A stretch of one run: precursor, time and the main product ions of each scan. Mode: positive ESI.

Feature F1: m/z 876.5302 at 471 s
BEGIN PEAKS
1. 86.0972;18
2. 125.0003;10
3. 184.0739;100
4. 185.0776;3
5. 876.5302;12
END PEAKS

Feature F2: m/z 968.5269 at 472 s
BEGIN PEAKS
1. 86.0972;21
2. 125.0005;12
3. 184.0739;100
4. 185.0766;4
5. 932.5314;3
6. 968.5283;11
END PEAKS

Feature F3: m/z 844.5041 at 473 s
BEGIN PEAKS
1. 60.0816;4
2. 86.0973;17
3. 91.9337;4
4. 125.0004;10
5. 184.0739;100
6. 185.0774;4
7. 844.4995;12
END PEAKS

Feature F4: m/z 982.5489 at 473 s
BEGIN PEAKS
1. 86.0973;23
2. 125.0003;14
3. 184.0739;100
4. 185.0768;4
5. 982.5553;16
END PEAKS

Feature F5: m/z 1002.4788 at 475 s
BEGIN PEAKS
1. 86.0973;26
2. 91.9332;7
3. 125.0005;13
4. 184.0739;100
5. 185.0772;6
6. 1002.4797;25
END PEAKS

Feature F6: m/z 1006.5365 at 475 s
BEGIN PEAKS
1. 86.0972;23
2. 125.0003;15
3. 184.0739;100
4. 185.0779;7
END PEAKS

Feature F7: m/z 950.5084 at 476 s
BEGIN PEAKS
1. 86.0972;29
2. 91.9327;7
3. 125.0003;14
4. 184.0739;100
5. 185.0771;5
6. 198.0891;3
7. 950.5082;23
END PEAKS

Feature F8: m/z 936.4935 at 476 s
BEGIN PEAKS
1. 86.0972;24
2. 91.9308;7
3. 125.0004;12
4. 184.0739;100
5. 185.0773;4
6. 878.5214;4
7. 936.4899;12
END PEAKS

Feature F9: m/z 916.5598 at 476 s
BEGIN PEAKS
1. 86.0973;21
2. 91.9332;5
3. 125.0001;12
4. 184.0740;100
5. 185.0773;5
6. 848.5571;6
7. 880.5734;5
END PEAKS

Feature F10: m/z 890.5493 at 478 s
BEGIN PEAKS
1. 86.0973;18
2. 125.0002;10
3. 184.0739;100
4. 185.0774;5
5. 890.5457;10
END PEAKS

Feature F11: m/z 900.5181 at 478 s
BEGIN PEAKS
1. 86.0972;29
2. 91.9295;10
3. 125.0002;9
4. 146.9819;11
5. 184.0739;100
6. 643.4928;16
7. 644.4957;7
8. 841.4311;4
9. 900.5198;22
END PEAKS

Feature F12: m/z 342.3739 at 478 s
BEGIN PEAKS
1. 58.0661;13
2. 91.9300;5
3. 301.1419;100
4. 302.1452;19
5. 342.3740;25
END PEAKS

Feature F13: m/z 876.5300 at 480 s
BEGIN PEAKS
1. 86.0972;17
2. 125.0003;9
3. 184.0739;100
4. 185.0775;3
5. 876.5296;12
END PEAKS

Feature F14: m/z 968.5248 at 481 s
BEGIN PEAKS
1. 86.0972;22
2. 125.0003;11
3. 184.0739;100
4. 185.0775;5
END PEAKS

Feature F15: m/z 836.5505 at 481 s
BEGIN PEAKS
1. 86.0972;18
2. 91.9301;11
3. 125.0007;10
4. 184.0739;100
5. 185.0775;8
END PEAKS

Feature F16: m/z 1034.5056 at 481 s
BEGIN PEAKS
1. 86.0972;24
2. 125.0004;11
3. 184.0739;100
4. 185.0772;8
5. 1034.5095;18
END PEAKS

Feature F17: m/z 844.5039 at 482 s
BEGIN PEAKS
1. 59.0612;3
2. 60.0816;3
3. 86.0973;23
4. 125.0004;12
5. 184.0739;100
6. 185.0774;4
7. 844.5018;14
END PEAKS

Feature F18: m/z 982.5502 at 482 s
BEGIN PEAKS
1. 86.0972;24
2. 125.0002;14
3. 184.0739;100
4. 185.0776;5
5. 982.5587;14
END PEAKS

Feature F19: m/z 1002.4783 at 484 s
BEGIN PEAKS
1. 86.0972;25
2. 91.9294;4
3. 125.0002;15
4. 184.0740;100
5. 1002.4775;30
END PEAKS

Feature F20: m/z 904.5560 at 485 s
BEGIN PEAKS
1. 86.0972;21
2. 125.0003;11
3. 184.0739;100
4. 185.0774;5
5. 904.5451;5
END PEAKS

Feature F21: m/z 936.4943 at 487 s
BEGIN PEAKS
1. 86.0972;27
2. 91.9303;7
3. 125.0004;12
4. 184.0740;100
5. 185.0770;8
6. 936.5009;12
END PEAKS

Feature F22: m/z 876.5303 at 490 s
BEGIN PEAKS
1. 86.0973;17
2. 91.9317;5
3. 125.0004;9
4. 184.0740;100
5. 876.5310;12
END PEAKS

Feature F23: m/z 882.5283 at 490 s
BEGIN PEAKS
1. 86.0973;23
2. 91.9302;5
3. 125.0005;13
4. 184.0739;100
5. 185.0772;5
6. 846.5344;5
END PEAKS

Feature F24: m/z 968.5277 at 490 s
BEGIN PEAKS
1. 71.0736;4
2. 86.0972;23
3. 125.0003;14
4. 184.0739;100
5. 185.0767;5
END PEAKS

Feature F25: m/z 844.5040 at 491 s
BEGIN PEAKS
1. 60.0816;4
2. 86.0973;24
3. 91.9325;4
4. 125.0002;13
5. 184.0739;100
6. 185.0770;4
7. 844.5031;12
END PEAKS

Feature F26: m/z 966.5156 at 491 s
BEGIN PEAKS
1. 86.0972;23
2. 91.9271;5
3. 91.9336;9
4. 125.0001;13
5. 184.0738;100
6. 966.5062;8
END PEAKS

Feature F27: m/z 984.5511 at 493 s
BEGIN PEAKS
1. 86.0973;21
2. 91.9305;3
3. 125.0004;13
4. 184.0740;100
5. 185.0780;6
6. 984.5540;16
END PEAKS

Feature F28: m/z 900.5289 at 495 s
BEGIN PEAKS
1. 86.0972;21
2. 125.0002;11
3. 184.0740;100
4. 185.0767;4
5. 900.5217;9
END PEAKS

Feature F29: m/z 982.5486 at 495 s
BEGIN PEAKS
1. 86.0972;21
2. 91.9306;4
3. 125.0002;13
4. 184.0739;100
5. 185.0775;4
6. 982.5584;15
END PEAKS

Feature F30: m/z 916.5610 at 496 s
BEGIN PEAKS
1. 86.0972;18
2. 125.0003;11
3. 184.0739;100
4. 185.0771;4
5. 848.5560;5
6. 916.5686;6
END PEAKS

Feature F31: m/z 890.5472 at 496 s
BEGIN PEAKS
1. 86.0973;20
2. 91.9283;5
3. 91.9345;3
4. 125.0005;9
5. 184.0739;100
6. 890.5464;11
END PEAKS

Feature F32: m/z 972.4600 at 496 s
BEGIN PEAKS
1. 86.0972;23
2. 125.0003;12
3. 184.0739;100
4. 185.0772;5
5. 972.4630;11
END PEAKS

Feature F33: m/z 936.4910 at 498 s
BEGIN PEAKS
1. 86.0973;21
2. 91.9323;8
3. 125.0002;12
4. 184.0739;100
5. 185.0770;5
6. 936.4955;18
END PEAKS

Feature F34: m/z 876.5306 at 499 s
BEGIN PEAKS
1. 86.0972;17
2. 91.9313;10
3. 125.0000;7
4. 184.0739;100
5. 876.5212;12
END PEAKS

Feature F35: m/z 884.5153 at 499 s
BEGIN PEAKS
1. 86.0973;21
2. 125.0003;12
3. 184.0739;100
4. 185.0777;7
5. 884.5049;12
END PEAKS

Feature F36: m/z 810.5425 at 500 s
BEGIN PEAKS
1. 59.0614;4
2. 60.0819;4
3. 86.0973;20
4. 125.0003;11
5. 184.0739;100
6. 185.0774;4
7. 810.5387;10
END PEAKS

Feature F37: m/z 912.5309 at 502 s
BEGIN PEAKS
1. 86.0972;40
2. 91.9321;9
3. 125.0002;11
4. 146.9820;16
5. 184.0739;100
6. 185.0772;5
7. 657.5090;38
8. 658.5032;9
9. 853.4561;13
10. 912.5267;35
END PEAKS

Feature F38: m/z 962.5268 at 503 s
BEGIN PEAKS
1. 86.0972;36
2. 125.0004;13
3. 146.9822;8
4. 184.0739;100
5. 705.5051;12
6. 706.5082;7
7. 707.5229;10
8. 903.4623;5
9. 926.5636;6
10. 962.5403;21
END PEAKS

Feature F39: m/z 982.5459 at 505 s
BEGIN PEAKS
1. 86.0973;21
2. 125.0003;13
3. 184.0739;100
4. 185.0774;5
5. 982.5513;15
END PEAKS

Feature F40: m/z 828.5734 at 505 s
BEGIN PEAKS
1. 59.0614;26
2. 86.0972;44
3. 91.9293;10
4. 146.9821;26
5. 184.0739;37
6. 236.1498;12
7. 645.5070;100
8. 646.5087;32
9. 769.5042;24
10. 828.5682;59
END PEAKS

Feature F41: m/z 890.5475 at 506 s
BEGIN PEAKS
1. 86.0972;19
2. 125.0003;10
3. 184.0739;100
4. 185.0773;4
5. 890.5520;16
END PEAKS

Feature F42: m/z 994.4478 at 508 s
BEGIN PEAKS
1. 71.0737;3
2. 86.0973;25
3. 125.0004;13
4. 146.9821;3
5. 184.0739;100
6. 185.0771;4
7. 665.4757;5
8. 935.3685;4
9. 958.5654;4
END PEAKS

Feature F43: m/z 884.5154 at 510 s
BEGIN PEAKS
1. 86.0972;26
2. 125.0003;12
3. 184.0739;100
4. 185.0775;8
5. 413.2661;12
6. 414.2693;5
7. 493.3514;12
8. 884.5096;11
END PEAKS

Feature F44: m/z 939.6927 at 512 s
BEGIN PEAKS
1. 86.0972;24
2. 91.9305;6
3. 125.0001;13
4. 184.0739;100
5. 185.0767;5
6. 327.2536;5
7. 469.3302;30
8. 470.3356;6
9. 493.3512;24
10. 494.3532;4
END PEAKS

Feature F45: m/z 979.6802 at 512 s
BEGIN PEAKS
1. 86.0972;22
2. 91.9314;8
3. 125.0002;12
4. 184.0739;100
5. 198.0888;3
6. 509.3249;38
7. 510.3304;9
8. 944.5613;7
END PEAKS

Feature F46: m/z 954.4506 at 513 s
BEGIN PEAKS
1. 86.0972;27
2. 125.0005;15
3. 184.0739;100
4. 185.0769;7
5. 954.4590;19
END PEAKS

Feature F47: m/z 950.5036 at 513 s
BEGIN PEAKS
1. 71.0736;3
2. 86.0973;26
3. 91.9300;5
4. 125.0003;11
5. 184.0739;100
6. 185.0775;5
7. 198.0900;6
8. 914.5202;4
9. 950.5065;20
END PEAKS

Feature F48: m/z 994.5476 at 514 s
BEGIN PEAKS
1. 86.0973;23
2. 91.9289;8
3. 125.0003;12
4. 184.0738;100
5. 185.0782;3
END PEAKS

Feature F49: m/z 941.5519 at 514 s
BEGIN PEAKS
1. 86.0972;24
2. 125.0003;11
3. 184.0738;100
4. 185.0773;6
5. 469.3315;7
6. 470.3326;8
7. 493.3482;6
8. 494.3539;7
9. 941.5427;5
END PEAKS

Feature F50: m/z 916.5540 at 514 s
BEGIN PEAKS
1. 86.0972;17
2. 125.0003;11
3. 184.0738;100
4. 185.0770;4
5. 916.5665;11
END PEAKS

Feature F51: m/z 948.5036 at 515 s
BEGIN PEAKS
1. 86.0972;24
2. 91.9325;7
3. 125.0003;12
4. 184.0739;100
5. 198.0896;5
6. 876.5505;3
7. 912.5306;5
8. 948.5059;18
END PEAKS

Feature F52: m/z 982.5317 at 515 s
BEGIN PEAKS
1. 86.0972;24
2. 125.0003;14
3. 184.0739;100
4. 185.0776;5
5. 982.5401;10
END PEAKS

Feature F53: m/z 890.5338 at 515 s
BEGIN PEAKS
1. 86.0972;20
2. 91.9283;6
3. 125.0002;11
4. 184.0739;100
5. 185.0772;6
6. 890.5452;9
END PEAKS

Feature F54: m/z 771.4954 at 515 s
BEGIN PEAKS
1. 57.0706;6
2. 91.9333;19
3. 127.1127;5
4. 164.9209;8
5. 184.0736;30
6. 194.0812;5
7. 301.1415;60
8. 327.2533;9
9. 493.3510;100
10. 494.3530;20
END PEAKS

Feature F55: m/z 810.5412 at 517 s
BEGIN PEAKS
1. 86.0972;16
2. 125.0005;9
3. 184.0739;100
4. 185.0776;3
5. 340.3946;84
6. 341.3980;6
7. 810.5411;9
END PEAKS

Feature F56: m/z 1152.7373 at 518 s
BEGIN PEAKS
1. 91.9329;9
2. 163.0394;52
3. 184.0742;13
4. 203.1072;21
5. 219.1021;69
6. 219.1745;18
7. 220.1051;4
8. 259.1699;100
9. 260.1734;15
10. 1152.7328;18
END PEAKS

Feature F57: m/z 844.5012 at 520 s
BEGIN PEAKS
1. 60.0816;5
2. 86.0973;23
3. 91.9320;7
4. 104.1076;5
5. 125.0002;10
6. 184.0739;100
7. 844.5031;16
END PEAKS

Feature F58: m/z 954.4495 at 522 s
BEGIN PEAKS
1. 71.0736;3
2. 86.0972;29
3. 91.9302;7
4. 125.0003;16
5. 184.0738;100
6. 185.0779;5
7. 954.4540;24
END PEAKS

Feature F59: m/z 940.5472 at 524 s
BEGIN PEAKS
1. 86.0972;23
2. 91.9300;5
3. 125.0002;11
4. 184.0739;100
5. 185.0770;5
6. 469.3320;5
7. 493.3490;5
8. 940.5372;8
END PEAKS

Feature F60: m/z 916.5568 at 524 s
BEGIN PEAKS
1. 86.0972;17
2. 125.0002;11
3. 184.0738;100
4. 185.0772;4
5. 469.3283;3
6. 916.5670;9
END PEAKS

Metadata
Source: Homo sapiens
Instrument: Q-Exactive
Preparation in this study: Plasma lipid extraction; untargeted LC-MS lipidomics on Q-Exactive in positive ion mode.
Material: plasma
Clinical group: early-stage lung cancer
Method: positive mode LC-MS, Q-Exactive
Dataset: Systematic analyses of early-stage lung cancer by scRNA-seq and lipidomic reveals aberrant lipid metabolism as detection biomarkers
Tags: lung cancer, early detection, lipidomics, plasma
